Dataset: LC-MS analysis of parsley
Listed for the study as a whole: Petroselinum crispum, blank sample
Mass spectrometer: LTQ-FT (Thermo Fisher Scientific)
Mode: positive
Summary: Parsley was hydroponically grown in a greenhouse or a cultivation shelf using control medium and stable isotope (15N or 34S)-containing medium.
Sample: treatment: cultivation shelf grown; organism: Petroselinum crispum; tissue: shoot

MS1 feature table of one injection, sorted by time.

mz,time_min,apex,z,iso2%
1127.645,99.20,2.8e4,-,-
564.390,99.20,2.7e4,-,-
641.411,99.20,2.6e4,-,-
671.967,99.20,2.3e4,-,-
598.399,99.26,5.8e4,-,-
299.201,99.26,4.9e4,-,-
967.423,99.26,4.4e4,-,-
750.204,99.26,4.3e4,-,-
649.409,99.26,3.6e4,-,-
503.360,99.26,2.2e4,-,-
631.400,99.33,8.7e4,-,-
1124.107,99.33,3.6e4,-,-
591.389,99.33,3.3e4,-,-
577.372,99.48,1.5e5,1,-
556.442,99.48,4.9e4,-,-
561.400,99.48,3.7e4,-,-
328.287,99.48,2.3e4,-,-
563.834,99.55,3.3e4,-,-
518.839,99.55,2.9e4,-,-
587.242,99.64,6.7e4,-,-
962.494,99.64,6.4e4,-,-
855.543,99.64,5.3e4,-,-
759.474,99.64,4.0e4,-,-
1127.622,99.64,3.4e4,-,-
777.478,99.72,9.0e4,-,-
799.457,99.72,8.9e4,-,-
644.587,99.72,3.7e4,-,-
668.598,99.72,2.8e4,-,-
533.346,99.81,1.0e5,1,-
1124.125,99.81,2.4e4,-,-
685.471,99.95,4.2e4,-,-
895.697,100.02,7.6e4,1,-
282.279,100.10,1.2e5,1,-
611.469,100.10,6.7e4,-,-
420.192,100.10,4.8e4,-,-
812.526,100.10,3.9e4,-,-
688.460,100.10,3.8e4,-,-
366.241,100.10,3.1e4,-,-
519.588,100.10,3.0e4,-,-
899.570,100.10,2.7e4,-,-
970.608,100.17,1.4e5,1,-
489.320,100.17,9.9e4,-,-
991.535,100.17,8.0e4,-,-
328.286,100.17,7.9e4,-,-
565.402,100.17,6.0e4,1,-
992.555,100.17,4.1e4,-,-
403.190,100.17,3.8e4,-,-
612.185,100.17,2.6e4,-,-
961.497,100.25,2.2e5,-,-
717.522,100.25,1.4e5,1,-
741.436,100.25,6.4e4,-,-
720.507,100.34,1.3e5,1,-
843.099,100.34,6.4e4,-,-
610.187,100.34,4.9e4,-,-
662.439,100.41,2.0e5,1,-
691.440,100.41,9.9e4,-,-
962.248,100.41,8.3e4,-,-
516.973,100.41,7.9e4,-,-
855.551,100.41,7.1e4,-,-
1122.354,100.41,4.6e4,-,-
699.514,100.41,3.6e4,-,-
459.309,100.41,3.6e4,-,-
681.170,100.41,3.1e4,-,-
817.439,100.47,1.0e5,-,-
834.623,100.47,7.7e4,-,-
732.425,100.47,6.3e4,-,-
679.542,100.47,5.7e4,-,-
560.322,100.47,4.8e4,-,-
974.735,100.47,4.3e4,-,-
529.390,100.47,3.9e4,-,-
555.271,100.47,3.4e4,-,-
818.540,100.52,2.3e5,1,-
839.473,100.52,1.6e5,-,-
614.309,100.52,9.3e4,-,-
562.952,100.52,6.6e4,-,-
652.160,100.52,6.4e4,-,-
718.529,100.52,6.3e4,-,-
656.404,100.52,6.0e4,-,-
641.570,100.52,4.5e4,-,-
673.226,100.52,4.3e4,-,-
664.454,100.52,4.0e4,-,-
753.359,100.52,3.5e4,-,-
271.188,100.52,3.1e4,-,-
345.281,100.52,3.1e4,-,-
480.491,100.52,2.9e4,-,-
811.518,100.57,8.6e4,-,-
597.394,100.57,4.5e4,-,-
839.156,100.57,2.9e4,-,-
421.201,100.65,1.0e5,-,-
742.489,100.65,8.4e4,-,-
581.425,100.65,6.6e4,-,-
679.445,100.65,4.1e4,-,-
651.156,100.73,1.9e5,-,-
614.486,100.73,3.8e4,-,-
767.492,100.73,3.4e4,-,-
253.086,100.73,2.5e4,-,-
601.256,100.81,7.9e4,-,-
591.387,100.89,1.0e5,-,-
570.457,100.89,9.2e4,-,-
940.584,100.89,4.3e4,-,-
798.539,100.89,3.4e4,-,-
635.421,100.96,1.1e5,-,-
750.205,100.96,6.2e4,-,-
989.529,100.96,5.1e4,-,-
895.699,100.96,4.8e4,-,-
249.206,100.96,4.1e4,-,-
526.432,101.04,9.2e4,-,-
459.305,101.04,5.5e4,-,-
952.577,101.04,3.3e4,-,-
443.333,101.04,2.7e4,-,-
718.514,101.12,7.0e4,-,-
548.364,101.12,4.8e4,-,-
869.639,101.12,4.3e4,-,-
655.371,101.12,3.9e4,-,-
751.765,101.12,2.4e4,-,-
482.405,101.20,7.1e4,-,-
610.566,101.20,6.3e4,-,-
737.366,101.20,5.8e4,-,-
565.407,101.26,5.6e4,-,-
733.520,101.26,5.1e4,-,-
817.442,101.26,4.9e4,-,-
415.280,101.26,4.1e4,-,-
562.072,101.31,6.5e4,-,-
785.480,101.31,6.3e4,-,-
675.753,101.31,4.9e4,-,-
615.791,101.31,3.4e4,-,-
443.219,101.38,1.2e5,-,-
614.309,101.38,1.1e5,-,-
735.535,101.38,9.1e4,1,-
519.212,101.38,7.3e4,-,-
967.427,101.38,6.4e4,-,-
267.210,101.38,6.3e4,-,-
561.195,101.38,5.9e4,-,-
550.317,101.38,5.5e4,-,-
613.690,101.38,4.5e4,-,-
198.185,101.38,4.4e4,-,-
518.836,101.38,3.1e4,-,-
643.587,101.45,2.1e5,1,12
639.555,101.45,1.6e5,-,-
640.563,101.45,1.5e5,-,-
833.622,101.45,1.4e5,-,-
951.838,101.45,1.3e5,1,-
706.569,101.45,1.3e5,-,-
851.634,101.45,1.2e5,1,-
203.180,101.45,1.2e5,-,-
1286.175,101.45,1.0e5,1,-
953.855,101.45,9.1e4,1,-
634.416,101.45,5.9e4,-,-
748.641,101.45,5.7e4,-,-
657.562,101.45,5.6e4,-,-
597.418,101.45,4.2e4,-,-
966.592,101.59,3.3e4,-,-
547.361,101.66,1.6e5,-,-
516.973,101.66,5.4e4,-,-
565.155,101.66,4.9e4,-,-
582.404,101.66,3.2e4,-,-
516.329,101.66,2.7e4,-,-
824.557,101.72,9.0e4,1,-
796.522,101.72,8.6e4,-,-
503.336,101.79,1.3e5,-,-
1088.633,101.79,9.3e4,-,-
280.264,101.79,6.6e4,-,-
912.490,101.85,6.9e4,-,-
505.331,101.85,5.2e4,-,-
765.435,101.92,2.3e5,-,-
727.479,101.92,1.6e5,-,-
736.550,101.92,3.7e4,-,-
459.385,101.92,3.3e4,-,-
459.308,101.98,6.7e4,-,-
609.272,101.98,6.5e4,-,-
438.380,101.98,3.4e4,-,-
785.469,102.02,7.9e4,-,-
783.461,102.07,1.3e5,-,-
581.425,102.07,5.3e4,-,-
841.485,102.07,4.8e4,-,-
747.093,102.07,4.8e4,-,-
663.453,102.07,4.6e4,-,-
820.556,102.11,1.2e5,-,-
766.438,102.11,1.1e5,-,-
555.309,102.11,8.4e4,-,-
913.700,102.11,5.5e4,-,-
516.337,102.11,3.6e4,-,-
415.283,102.11,2.7e4,-,-
443.219,102.17,5.5e4,-,-
748.644,102.17,5.4e4,-,-
481.135,102.17,3.9e4,-,-
325.217,102.23,8.1e4,-,-
952.844,102.23,4.6e4,-,-
1288.180,102.23,4.1e4,-,-
849.522,102.30,1.9e5,1,-
751.531,102.30,1.7e5,1,24
834.636,102.30,6.5e4,-,-
871.487,102.30,6.4e4,-,-
516.975,102.30,5.8e4,-,-
870.555,102.30,2.8e4,-,-
716.438,102.36,8.4e4,-,-
822.540,102.36,8.1e4,-,-
418.288,102.43,1.4e5,-,-
483.254,102.43,8.9e4,-,-
435.290,102.43,4.9e4,-,-
